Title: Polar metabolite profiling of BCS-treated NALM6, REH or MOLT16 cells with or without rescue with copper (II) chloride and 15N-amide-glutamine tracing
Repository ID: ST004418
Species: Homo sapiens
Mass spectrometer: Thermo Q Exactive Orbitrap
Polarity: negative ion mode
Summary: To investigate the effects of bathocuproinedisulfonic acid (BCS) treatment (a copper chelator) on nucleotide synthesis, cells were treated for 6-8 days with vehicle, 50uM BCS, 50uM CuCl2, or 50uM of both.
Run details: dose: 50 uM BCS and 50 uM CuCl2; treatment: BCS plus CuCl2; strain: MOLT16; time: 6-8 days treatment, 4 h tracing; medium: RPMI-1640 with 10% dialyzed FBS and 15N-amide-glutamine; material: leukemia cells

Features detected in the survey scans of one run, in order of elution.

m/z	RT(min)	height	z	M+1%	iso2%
99.020	11.00	2.3e5	-	-	-
156.014	11.00	2.0e5	-	-	-
381.049	11.00	2.0e5	-	-	-
143.109	11.00	1.9e5	-	-	-
335.074	11.00	1.8e5	-	-	-
73.030	11.00	1.7e5	-	-	-
111.022	11.00	1.7e5	-	-	-
319.079	11.00	1.6e5	-	-	-
92.026	11.00	1.6e5	-	-	-
95.025	11.00	1.5e5	-	-	-
201.053	11.00	1.5e5	-	-	-
91.030	11.00	1.4e5	-	-	-
415.038	11.02	2.1e6	1	13	-
87.009	11.02	1.7e6	-	-	-
96.970	11.02	1.1e6	-	-	-
426.022	11.02	5.4e5	-	-	-
228.997	11.02	5.1e5	-	-	-
208.047	11.02	5.1e5	-	-	-
78.959	11.02	4.0e5	-	-	-
279.451	11.02	1.9e5	-	-	-
72.993	11.07	1.1e6	-	-	-
122.027	11.07	2.5e5	-	-	-
174.014	11.07	1.9e5	-	-	-
351.038	11.10	1.9e6	1	8	-
307.048	11.10	1.8e6	1	7	-
407.028	11.10	1.6e6	1	12	-
379.033	11.10	1.3e6	1	11	-
279.053	11.10	1.2e6	-	-	-
124.000	11.10	1.0e6	-	-	-
392.016	11.10	6.3e5	-	-	-
438.983	11.10	5.4e5	1	15	-
534.971	11.10	5.3e5	1	26	-
302.052	11.10	5.2e5	-	-	-
365.084	11.10	5.1e5	1	17	-
350.042	11.10	4.3e5	-	-	-
647.006	11.10	4.3e5	1	26	-
306.052	11.10	4.2e5	-	-	-
378.037	11.10	4.1e5	-	-	-
332.063	11.10	3.7e5	-	-	-
406.032	11.10	3.5e5	-	-	-
